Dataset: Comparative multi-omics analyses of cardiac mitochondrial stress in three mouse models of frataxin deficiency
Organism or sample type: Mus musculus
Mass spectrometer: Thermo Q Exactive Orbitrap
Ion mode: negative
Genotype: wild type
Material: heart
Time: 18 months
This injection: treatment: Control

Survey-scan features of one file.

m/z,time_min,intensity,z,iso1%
106.017,18.82,1.3e5,-,-
101.983,18.82,6.8e4,-,-
96.045,18.82,3.5e4,-,-
135.031,18.84,3.2e5,-,-
142.015,18.84,2.6e5,-,-
94.981,18.84,1.4e5,-,-
100.988,18.84,1.1e5,-,-
98.028,18.84,6.0e4,-,-
86.008,18.84,4.8e4,-,-
87.028,18.84,4.3e4,-,-
98.012,18.84,4.0e4,-,-
139.003,18.84,3.8e4,-,-
227.042,18.86,6.6e4,-,-
230.042,18.86,6.3e4,-,-
191.094,18.86,4.1e4,-,-
197.032,18.90,5.0e4,-,-
100.016,18.90,2.9e4,-,-
172.025,18.92,2.5e5,-,-
124.004,18.92,1.7e5,-,-
146.010,18.92,1.3e5,-,-
98.001,18.92,7.3e4,-,-
74.020,18.92,6.0e4,-,-
174.017,18.92,5.9e4,-,-
104.007,18.92,5.7e4,-,-
229.046,18.92,4.9e4,-,-
103.023,18.92,4.1e4,-,-
142.999,18.92,3.7e4,-,-
75.011,18.92,3.4e4,-,-
109.030,18.92,2.8e4,-,-
190.036,18.95,6.0e4,-,-
145.014,18.95,4.2e4,-,-
161.009,18.95,4.0e4,-,-
127.999,18.97,2.8e5,-,-
234.976,18.97,1.7e5,-,-
203.031,18.97,7.5e4,-,-
176.020,18.97,7.3e4,-,-
141.019,18.97,4.8e4,-,-
167.010,18.97,4.7e4,-,-
117.046,18.97,4.6e4,-,-
215.031,18.97,4.3e4,-,-
